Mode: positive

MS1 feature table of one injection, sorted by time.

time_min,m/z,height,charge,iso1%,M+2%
2.64,733.846,8.6e3,2,94,-
2.64,564.972,8.1e3,3,97,-
2.64,483.938,7.3e3,3,76,-
2.64,762.055,6.3e3,3,101,-
2.64,363.457,4.9e3,-,-,-
2.64,177.137,3.5e3,-,-,-
2.65,419.756,1.2e4,-,-,-
2.65,494.772,8.1e3,-,-,-
2.65,423.980,5.7e3,-,-,-
2.65,363.210,5.1e3,-,-,-
2.65,420.253,5.0e3,-,-,-
2.65,190.089,3.5e3,-,-,-
2.65,327.694,8.1e3,2,41,-
2.65,391.949,3.6e3,-,-,-
2.65,432.224,3.4e3,-,-,-
2.66,371.227,1.7e4,1,20,-
2.66,237.002,4.2e3,-,-,-
2.67,519.763,9.3e3,2,55,-
2.67,389.251,6.7e3,-,-,-
2.67,493.788,5.6e3,2,69,-
2.67,412.748,5.1e3,2,50,-
2.67,409.184,3.8e3,-,-,-
2.67,491.257,3.6e3,-,-,-
2.67,255.945,1.1e4,-,-,-
2.67,411.218,4.3e3,-,-,-
2.67,491.054,4.1e3,-,-,-
2.67,694.322,3.7e3,2,75,-
2.68,687.320,7.0e3,2,74,-
2.68,533.289,3.5e3,-,-,-
2.68,605.308,4.9e3,2,60,-
2.68,336.195,4.0e3,-,-,-
2.69,556.265,2.3e4,3,78,-
2.69,814.916,2.2e4,2,78,-
2.69,377.145,1.1e4,-,-,-
2.69,409.722,1.1e4,-,-,-
2.69,537.613,1.1e4,3,91,-
2.69,672.350,9.4e3,2,76,-
2.69,215.125,8.1e3,-,-,-
2.69,399.125,6.5e3,1,25,-
2.69,427.188,5.0e3,1,38,-
2.69,550.939,5.0e3,3,90,-
2.69,426.938,4.6e3,2,51,-
2.69,433.197,4.6e3,3,60,-
2.69,628.834,4.3e3,-,-,-
2.69,413.960,4.2e3,-,-,-
2.69,578.314,4.0e3,2,79,-
2.69,617.361,2.0e4,1,28,7
2.69,703.393,5.9e3,1,36,-
2.69,418.209,5.3e3,-,-,-
2.69,328.157,5.2e3,-,-,-
2.69,575.301,4.4e3,3,87,-
2.69,568.915,4.3e3,3,90,-
2.69,557.086,4.3e3,-,-,-
2.69,833.889,4.1e3,-,-,-
2.69,371.176,4.1e3,-,-,-
2.69,413.455,3.9e3,-,-,-
2.69,413.703,3.7e3,2,49,-
2.70,758.774,7.9e3,-,-,-
2.70,777.640,5.9e3,2,148,-
2.70,118.065,5.2e3,-,-,-
2.70,218.974,4.5e3,-,-,-
2.70,407.185,4.0e3,-,-,-
2.70,462.576,3.8e3,-,-,-
2.70,758.969,1.2e4,-,-,-
2.70,147.091,1.2e4,1,12,-
2.70,504.588,1.1e4,3,74,-
2.70,777.885,1.1e4,2,55,-
2.70,220.063,1.0e4,-,-,-
2.70,328.654,8.4e3,-,-,-
2.70,759.370,7.3e3,-,-,-
2.70,948.460,6.5e3,2,58,-
2.70,394.258,4.8e3,-,-,-
2.70,330.203,4.8e3,-,-,-
2.70,126.990,4.2e3,-,-,-
2.70,174.057,4.1e3,-,-,-
2.70,346.193,3.7e3,-,-,-
2.70,759.576,3.3e3,-,-,-
2.71,437.867,1.8e4,3,76,-
2.71,759.171,9.8e3,-,-,-
2.71,328.902,6.4e3,-,-,-
2.71,257.975,4.8e3,-,-,-
2.71,948.216,4.6e3,2,102,-
2.71,526.289,4.4e3,-,-,-
2.71,701.381,4.3e3,3,108,-
2.71,526.540,5.6e3,-,-,-
2.71,218.151,5.4e3,-,-,-
2.72,583.899,7.0e3,-,-,-
2.72,583.498,4.8e3,-,-,-
2.72,457.789,2.0e4,2,42,-
2.72,427.230,1.1e4,3,65,-
2.72,583.704,8.5e3,-,-,-
2.72,486.592,7.3e3,3,58,-
2.72,486.417,4.6e3,3,133,-
2.72,129.978,4.1e3,-,-,-
2.72,506.270,3.9e3,-,-,-
2.72,457.266,3.8e3,-,-,-
2.72,729.375,3.5e3,-,-,-
2.72,729.622,3.3e3,-,-,-
2.73,320.723,9.5e3,2,33,-
2.73,578.804,7.2e3,2,67,-
2.73,640.333,5.5e3,2,67,-
2.73,470.333,4.7e3,-,-,-
2.73,394.875,2.3e4,3,58,-
2.73,491.931,1.7e4,3,78,-
2.73,591.809,8.7e3,2,90,-
2.73,737.389,6.7e3,2,70,-
2.73,395.540,5.0e3,-,-,-
2.73,407.523,4.6e3,-,-,-
2.73,450.277,4.2e3,-,-,-
2.73,364.188,4.2e3,-,-,-
2.74,386.166,6.4e3,-,-,-
2.74,231.907,5.3e3,-,-,-
2.74,447.566,1.3e4,3,65,-
2.74,415.768,4.4e3,-,-,-
2.74,400.586,4.0e3,3,71,-
2.75,445.905,6.2e3,-,-,-
2.75,465.254,5.3e3,-,-,-
2.75,588.275,4.1e3,-,-,-
2.75,592.643,3.6e3,-,-,-
2.75,263.138,1.8e4,-,-,-
2.75,415.252,1.1e4,-,-,-
2.75,582.313,6.1e3,3,86,-
2.75,510.600,4.4e3,-,-,-
2.75,384.751,4.3e3,2,52,-
2.75,607.245,3.4e3,-,-,-
2.75,453.207,3.4e3,-,-,-
2.75,436.987,3.3e3,-,-,-
2.76,514.802,1.0e4,2,62,-
2.76,272.933,6.5e3,-,-,-
2.76,360.212,4.6e3,-,-,-
2.76,441.266,3.8e3,-,-,-
2.76,548.282,3.8e3,-,-,-
2.76,657.077,2.4e4,2,55,-
2.76,656.830,1.9e4,2,105,-
2.76,526.271,1.8e4,-,-,-
2.76,501.277,9.6e3,3,87,-
2.76,596.648,9.1e3,1,36,-
2.76,526.468,8.5e3,-,-,-
2.76,343.129,8.4e3,-,-,-
2.76,666.565,4.8e3,2,47,-
2.76,533.453,4.5e3,-,-,-
2.76,875.429,4.5e3,3,131,-
2.76,533.253,4.2e3,-,-,-
2.76,326.531,3.3e3,-,-,-
2.77,507.938,2.0e4,3,90,-
2.77,381.202,1.4e4,2,44,-
2.77,381.457,1.2e4,-,-,-
2.77,793.434,7.2e3,1,35,-
2.77,680.355,5.2e3,-,-,-
2.77,425.714,3.6e3,-,-,-
2.77,594.629,3.6e3,-,-,-
2.78,544.628,1.5e4,3,69,-
2.78,416.198,9.9e3,2,39,-
2.78,536.787,9.2e3,-,-,-
2.78,536.537,8.2e3,2,70,-
2.78,277.802,7.2e3,-,-,-
2.78,582.530,5.7e3,-,-,-
2.78,597.314,5.7e3,3,58,-
2.78,593.322,4.0e3,-,-,-
2.78,727.904,3.3e3,2,47,-
2.78,657.841,8.1e3,2,62,-
2.78,682.856,4.8e3,2,86,-
2.78,106.085,4.6e3,-,-,-
2.78,446.263,3.4e3,-,-,-
2.79,420.761,1.7e4,2,45,-
2.79,455.909,8.6e3,3,66,-
2.79,632.783,6.3e3,2,59,-
2.79,273.955,5.1e3,-,-,-
2.79,434.842,4.1e3,3,91,-
2.79,674.873,3.3e3,-,-,-
2.79,614.345,5.6e3,-,-,-
2.79,487.268,3.4e3,-,-,-
2.80,590.030,5.4e3,-,-,-
2.80,460.246,5.1e3,3,78,-
2.80,476.561,4.5e3,-,-,-
2.80,590.287,4.0e3,-,-,-
2.80,447.598,2.1e4,3,80,-
2.80,255.942,1.1e4,-,-,-
2.80,330.041,6.3e3,-,-,-
2.80,592.280,4.9e3,2,66,-
2.80,176.070,4.7e3,-,-,-
2.80,581.288,3.8e3,2,49,-
2.80,562.307,3.7e3,3,116,-
2.80,441.707,3.7e3,-,-,-
2.81,292.085,1.2e4,-,-,-
2.81,670.896,1.1e4,2,66,-
2.81,294.808,5.0e3,3,57,-
2.81,390.550,4.4e3,-,-,-
2.81,586.315,4.0e3,-,-,-
2.81,328.648,3.4e3,-,-,-
2.81,531.272,3.9e3,-,-,-
2.81,529.801,3.6e3,-,-,-
2.82,434.228,1.8e4,-,-,-
2.82,433.981,1.8e4,2,56,-
2.82,429.477,1.0e4,2,62,-
2.82,429.730,9.1e3,2,39,-
2.82,590.956,7.7e3,3,100,-
2.82,469.256,7.7e3,2,57,-
2.82,513.313,7.3e3,2,60,-
2.82,443.721,6.4e3,-,-,-
